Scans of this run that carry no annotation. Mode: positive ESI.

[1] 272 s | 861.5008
{861.501, 100}

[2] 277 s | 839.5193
{825.492, 4} / {824.492, 44} / {823.488, 100} / {822.444, 7} / {806.480, 13} / {805.477, 31} / {804.427, 3} / {797.408, 11} / {796.504, 5} / {795.502, 7} / {779.466, 5} / {752.472, 4} / {751.467, 7} / {717.429, 3} / {707.437, 4} / {689.429, 2} / {663.414, 3} / {645.408, 5} / {619.389, 4} / {601.379, 6} / {557.352, 7} / {513.327, 5} / {469.305, 4} / {425.276, 3} / {371.228, 3} / {327.200, 4} / {319.214, 3} / {283.175, 4}

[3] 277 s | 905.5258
{905.527, 100}

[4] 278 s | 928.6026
{887.476, 4} / {886.563, 5} / {885.556, 20} / {884.548, 63} / {883.544, 100} / {840.523, 5} / {839.518, 8} / {817.472, 2} / {796.492, 3} / {795.492, 6} / {689.431, 3} / {645.404, 3} / {601.378, 3} / {557.353, 4} / {513.325, 3} / {469.299, 3} / {415.252, 3} / {371.225, 3}

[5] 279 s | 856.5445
{840.429, 5} / {839.537, 100} / {839.416, 36} / {838.470, 73} / {837.456, 19} / {824.484, 4} / {820.459, 18} / {819.421, 2} / {813.429, 3} / {811.440, 7} / {810.478, 14} / {809.469, 4} / {806.475, 3} / {799.421, 4} / {793.436, 2} / {792.460, 3} / {780.248, 3} / {752.478, 3} / {686.398, 2} / {685.395, 74} / {667.383, 11} / {645.400, 4} / {601.377, 5} / {597.341, 7} / {557.354, 4} / {553.316, 3} / {469.298, 2} / {465.265, 2} / {464.263, 2} / {421.241, 3} / {420.237, 5}

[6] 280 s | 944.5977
{942.491, 4} / {927.582, 100} / {926.501, 6} / {925.514, 19} / {924.490, 4} / {910.535, 3} / {909.540, 23} / {908.534, 56} / {907.532, 38} / {906.531, 27} / {905.525, 10} / {899.467, 3} / {898.533, 8} / {897.521, 20} / {880.522, 3} / {839.508, 3} / {773.449, 27} / {755.441, 3} / {685.387, 3} / {641.363, 3} / {601.373, 3}

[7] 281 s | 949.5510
{949.553, 100}

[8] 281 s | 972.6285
{931.504, 4} / {930.595, 6} / {929.586, 23} / {928.575, 62} / {927.571, 100} / {909.558, 3} / {884.547, 4} / {883.544, 6} / {861.495, 3} / {840.519, 3} / {839.521, 4} / {795.490, 2} / {645.403, 3} / {601.377, 3} / {557.353, 3} / {513.326, 3} / {469.302, 2} / {459.280, 2} / {415.253, 3}

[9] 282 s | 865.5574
{865.556, 100} / {466.269, 3} / {465.267, 18} / {464.263, 59} / {422.243, 2} / {421.240, 13} / {420.237, 52} / {302.211, 2}

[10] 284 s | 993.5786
{993.580, 100}

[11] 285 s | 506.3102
{506.310, 38} / {488.319, 3} / {487.315, 6} / {436.331, 4} / {435.329, 29} / {434.325, 100} / {417.318, 2} / {416.315, 9} / {133.086, 3} / {110.096, 7} / {89.059, 3}

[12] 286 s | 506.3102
{488.319, 5} / {487.316, 7} / {436.331, 3} / {435.328, 28} / {434.325, 100} / {416.315, 10}

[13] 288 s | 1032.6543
{1030.538, 6} / {1015.608, 58} / {1014.549, 16} / {1013.544, 35} / {1012.521, 10} / {997.584, 12} / {996.587, 63} / {995.585, 100} / {994.581, 45} / {993.578, 42} / {987.523, 8} / {986.581, 8} / {985.573, 8} / {981.361, 3} / {971.583, 4} / {969.509, 5} / {954.531, 3} / {946.552, 3} / {913.482, 3} / {900.502, 4} / {899.512, 6} / {861.501, 49} / {843.492, 8} / {817.481, 3} / {729.419, 9} / {713.888, 3} / {703.336, 3} / {630.907, 3} / {593.283, 3} / {580.482, 3} / {565.307, 3} / {427.489, 3} / {418.363, 3} / {335.975, 3} / {324.074, 3} / {300.222, 3}

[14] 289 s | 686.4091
{686.404, 7} / {670.406, 8} / {669.403, 33} / {668.399, 68} / {650.390, 5} / {642.423, 3} / {616.330, 3} / {596.371, 13} / {595.365, 41} / {594.362, 100} / {588.335, 4} / {578.360, 5} / {577.355, 23} / {576.352, 59} / {572.334, 4} / {571.329, 24} / {570.326, 67} / {558.341, 7} / {496.289, 3} / {428.264, 7}

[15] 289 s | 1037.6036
{1037.605, 100}

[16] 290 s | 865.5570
{865.556, 20} / {863.508, 16} / {831.469, 8} / {465.266, 10} / {464.263, 100} / {421.240, 7} / {420.237, 94} / {302.211, 6}

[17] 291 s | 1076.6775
{1074.563, 7} / {1060.665, 19} / {1059.665, 100} / {1058.571, 7} / {1057.564, 15} / {1056.557, 7} / {1040.601, 7} / {1039.608, 28} / {1038.607, 43} / {1037.604, 18} / {1031.545, 4} / {1015.612, 5} / {1014.548, 3} / {971.594, 4} / {945.464, 7} / {944.461, 4} / {943.475, 12} / {905.528, 29} / {887.513, 5} / {865.536, 3} / {777.478, 2} / {773.447, 6} / {689.419, 3} / {685.023, 3} / {654.894, 2} / {620.441, 2} / {577.406, 2} / {572.585, 2} / {557.352, 3}

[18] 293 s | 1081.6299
{1081.632, 100}

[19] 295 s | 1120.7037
{1104.671, 12} / {1103.678, 100} / {1102.569, 6} / {1081.632, 5} / {1059.641, 5} / {1043.328, 2} / {1015.597, 4} / {949.544, 4} / {897.566, 3} / {814.180, 2} / {787.696, 2} / {777.473, 6} / {733.457, 2} / {689.424, 3} / {658.327, 2} / {574.048, 2} / {557.345, 4} / {468.505, 2} / {415.021, 2} / {305.051, 3}

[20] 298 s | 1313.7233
{1297.717, 27} / {1296.716, 40} / {1295.707, 8} / {1281.681, 4} / {1280.711, 56} / {1279.708, 98} / {1278.706, 58} / {1277.694, 10} / {1262.695, 48} / {1261.699, 100} / {1260.693, 86} / {1259.685, 24} / {1244.697, 18} / {1243.683, 21} / {1242.677, 13} / {1226.668, 13} / {1225.675, 7} / {1208.671, 8} / {1063.783, 4} / {894.447, 7} / {495.828, 4} / {466.676, 4} / {426.078, 4}

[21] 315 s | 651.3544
{651.354, 100} / {649.338, 12}

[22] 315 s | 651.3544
{651.355, 100} / {649.338, 5} / {631.346, 1} / {607.329, 5} / {605.311, 1} / {591.328, 1} / {579.334, 25} / {563.303, 5} / {561.286, 1} / {536.313, 1} / {535.308, 3} / {519.274, 1} / {517.297, 1} / {491.284, 1}

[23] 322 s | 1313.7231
{364.219, 22} / {363.216, 100} / {345.205, 15} / {299.164, 10} / {291.158, 11} / {251.163, 19} / {247.131, 12} / {233.116, 10} / {229.122, 12} / {217.121, 12} / {207.101, 12} / {205.122, 12} / {203.091, 16} / {191.106, 16} / {189.127, 11} / {189.091, 13} / {187.111, 16} / {185.080, 13} / {179.106, 15} / {177.090, 10} / {175.111, 15} / {173.095, 12} / {165.090, 11} / {163.111, 12} / {161.096, 16} / {153.091, 17} / {151.075, 12} / {149.096, 17} / {143.070, 45} / {139.075, 11} / {135.080, 24} / {125.059, 22} / {121.064, 19} / {109.064, 12} / {107.049, 12} / {95.049, 19}

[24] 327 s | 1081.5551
{223.132, 36} / {215.106, 43} / {205.122, 44} / {203.106, 50} / {199.111, 42} / {189.091, 36} / {187.111, 50} / {175.111, 43} / {173.096, 57} / {163.112, 46} / {161.096, 91} / {159.116, 37} / {159.080, 44} / {157.101, 44} / {151.075, 41} / {149.096, 71} / {149.059, 51} / {147.080, 44} / {145.101, 47} / {137.060, 58} / {135.080, 57} / {133.100, 43} / {133.085, 61} / {133.065, 44} / {123.080, 49} / {123.043, 34} / {121.100, 36} / {121.064, 62} / {119.085, 79} / {109.064, 70} / {107.085, 49} / {107.049, 39} / {95.085, 42} / {95.049, 100} / {89.059, 40} / {81.033, 58}

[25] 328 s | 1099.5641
{1097.617, 9} / {1082.612, 30} / {1081.574, 100} / {1080.575, 8} / {1079.577, 8} / {1064.586, 11} / {1063.549, 65} / {1055.544, 7} / {1045.530, 51} / {1043.563, 6} / {1041.560, 8} / {1039.549, 12} / {1027.519, 60} / {1009.515, 89} / {992.502, 6} / {991.501, 96} / {973.487, 72} / {955.480, 60} / {937.470, 39} / {919.463, 32} / {901.448, 19} / {883.445, 12} / {865.430, 9} / {795.407, 4} / {789.389, 5} / {777.398, 10} / {759.389, 8} / {753.365, 5} / {723.373, 8} / {647.346, 9} / {593.308, 4} / {583.011, 4} / {466.038, 5} / {369.892, 4} / {351.847, 4} / {290.338, 4}

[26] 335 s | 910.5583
{894.508, 6} / {893.505, 66} / {892.482, 29} / {891.481, 17} / {874.544, 5} / {873.540, 5} / {867.525, 12} / {865.459, 3} / {854.476, 4} / {853.474, 100} / {851.460, 5} / {849.519, 3} / {685.398, 7} / {667.385, 4}

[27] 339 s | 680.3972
{678.372, 40} / {664.371, 23} / {663.400, 43} / {662.390, 100} / {661.402, 10} / {661.346, 10} / {660.359, 4} / {652.382, 3} / {646.390, 2} / {645.383, 19} / {644.379, 22} / {643.343, 4} / {637.370, 3} / {636.367, 5} / {635.356, 5} / {634.384, 9} / {627.356, 4} / {625.347, 3} / {623.346, 9} / {620.324, 4} / {619.318, 4} / {617.352, 6} / {609.340, 10} / {607.321, 4} / {599.335, 4} / {591.243, 3} / {565.351, 3} / {564.350, 15} / {546.342, 10} / {528.328, 6} / {510.296, 7} / {509.290, 3} / {492.282, 4} / {491.277, 4}

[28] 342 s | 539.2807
{539.282, 100} / {537.353, 1} / {425.214, 3} / {287.146, 1}

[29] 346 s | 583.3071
{583.307, 100} / {581.380, 2} / {565.291, 1} / {469.239, 2} / {331.171, 1}

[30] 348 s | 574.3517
{557.356, 26} / {556.349, 100} / {555.318, 25} / {554.288, 22} / {545.290, 7} / {541.782, 7} / {530.368, 19} / {529.334, 13} / {527.339, 11} / {515.277, 12} / {509.332, 23} / {479.320, 33} / {443.544, 6} / {428.989, 6} / {396.714, 8} / {342.024, 7} / {305.210, 12} / {275.871, 7} / {239.976, 6} / {239.746, 6} / {154.898, 8} / {148.196, 6}

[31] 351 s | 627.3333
{627.332, 94} / {625.406, 27} / {610.362, 6} / {609.357, 28} / {608.344, 35} / {607.334, 6} / {595.352, 2} / {592.339, 2} / {591.351, 7} / {590.333, 4} / {583.280, 2} / {581.294, 4} / {573.326, 2} / {568.341, 4} / {567.336, 38} / {566.332, 100} / {565.365, 4} / {564.354, 12} / {553.295, 3} / {489.255, 2} / {488.250, 3} / {456.260, 4} / {448.217, 7} / {402.214, 3} / {362.181, 4}

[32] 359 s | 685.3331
{685.336, 68} / {667.327, 13} / {628.337, 3} / {627.333, 100}

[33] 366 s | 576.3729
{559.341, 2} / {558.337, 9} / {532.318, 3} / {531.316, 5} / {515.310, 4} / {514.308, 33} / {513.305, 100} / {469.279, 6} / {425.253, 6} / {407.242, 4} / {381.225, 3} / {364.219, 3} / {363.216, 10} / {337.200, 5} / {319.189, 10} / {293.174, 3} / {276.167, 2} / {275.164, 11} / {231.137, 6}

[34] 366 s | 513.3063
{513.304, 6} / {511.280, 6} / {498.335, 10} / {497.332, 100} / {496.269, 6} / {495.350, 27} / {495.278, 9} / {495.224, 7} / {469.280, 22} / {439.289, 9} / {429.211, 19} / {426.255, 5} / {425.253, 17} / {407.242, 14} / {382.235, 7} / {381.223, 12} / {369.190, 42} / {364.220, 10} / {363.216, 48} / {337.200, 17} / {321.205, 6} / {320.194, 9} / {319.190, 51} / {305.195, 6} / {293.174, 15} / {277.179, 6} / {276.168, 11} / {275.164, 75} / {257.154, 6} / {232.141, 6} / {231.138, 58} / {213.127, 5} / {209.116, 6} / {191.070, 5} / {147.044, 8} / {131.070, 6}

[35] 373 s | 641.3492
{641.350, 100} / {639.417, 5} / {623.342, 2} / {579.350, 6} / {375.198, 4} / {287.146, 2}

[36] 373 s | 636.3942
{636.399, 6} / {618.339, 3} / {617.360, 10} / {616.290, 6} / {598.292, 3} / {589.319, 3} / {579.365, 4} / {578.359, 7} / {577.357, 24} / {575.374, 3} / {572.314, 25} / {571.310, 100} / {543.316, 2} / {526.308, 13} / {525.304, 44} / {513.304, 3} / {509.272, 9} / {470.281, 3} / {469.278, 8} / {439.266, 7} / {407.241, 8} / {395.242, 5} / {381.228, 3} / {364.219, 4} / {363.216, 25} / {351.216, 4} / {337.200, 2} / {320.193, 4} / {319.189, 15} / {307.193, 3} / {293.176, 3} / {275.163, 12} / {235.118, 3} / {231.137, 7}

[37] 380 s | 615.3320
{613.312, 31} / {597.385, 13} / {597.312, 14} / {596.380, 11} / {596.308, 13} / {595.372, 10} / {595.298, 34} / {570.283, 6} / {569.324, 14} / {567.364, 4} / {556.297, 7} / {555.303, 43} / {554.303, 6} / {553.291, 4} / {549.557, 4} / {523.345, 8} / {513.291, 15} / {505.334, 7} / {493.339, 21} / {485.235, 6} / {481.301, 8} / {478.722, 4} / {473.236, 30} / {443.259, 4} / {409.203, 14} / {407.239, 5} / {407.188, 49} / {392.194, 9} / {391.193, 100} / {358.813, 5} / {350.898, 4} / {349.181, 13} / {339.199, 7} / {253.195, 4} / {231.137, 6} / {230.756, 4}

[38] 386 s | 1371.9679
{457.367, 66} / {301.217, 43} / {295.263, 43} / {251.200, 47} / {249.184, 71} / {231.174, 46} / {213.164, 47} / {205.159, 66} / {187.148, 57} / {185.132, 39} / {181.122, 48} / {173.133, 63} / {171.117, 48} / {165.091, 41} / {163.112, 56} / {161.132, 54} / {161.096, 46} / {159.117, 62} / {149.132, 49} / {149.096, 58} / {147.117, 85} / {145.101, 78} / {135.117, 100} / {135.080, 42} / {133.101, 83} / {131.085, 69} / {121.101, 92} / {119.085, 54} / {109.101, 52} / {107.085, 77} / {105.070, 51} / {95.085, 77} / {93.070, 61} / {91.054, 41} / {85.065, 38} / {81.070, 66}

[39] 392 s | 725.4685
{725.465, 100} / {723.451, 1} / {709.406, 1} / {682.393, 1} / {681.383, 1} / {666.411, 1} / {665.409, 2} / {489.787, 1}

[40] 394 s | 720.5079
{705.391, 9} / {704.494, 78} / {704.380, 17} / {703.483, 27} / {703.390, 61} / {702.382, 40} / {701.373, 15} / {686.391, 13} / {685.379, 23} / {677.399, 18} / {669.367, 8} / {666.953, 9} / {663.349, 9} / {662.348, 8} / {659.397, 20} / {589.358, 8} / {579.329, 36} / {547.308, 8} / {532.274, 9} / {531.277, 49} / {522.333, 8} / {508.968, 9} / {499.219, 8} / {476.254, 22} / {475.251, 100} / {427.775, 9} / {417.231, 9} / {413.079, 8} / {387.221, 10} / {385.002, 8} / {338.223, 10} / {337.223, 9} / {279.179, 35} / {268.321, 9} / {221.138, 14} / {219.265, 8}

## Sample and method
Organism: Ostreopsis
Acquired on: LTQ Orbitrap Elite
Preparation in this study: Culture supernatant extracted by solid phase extraction on PPL at pH 2 or pH 8, eluted with methanol; LC-MS/MS on LTQ Orbitrap Elite, HCD 25 fragmentation in some runs.
Sample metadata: method: HCD 25 fragmentation; extract: PPL solid phase extraction at pH 8; material: culture supernatant
Title: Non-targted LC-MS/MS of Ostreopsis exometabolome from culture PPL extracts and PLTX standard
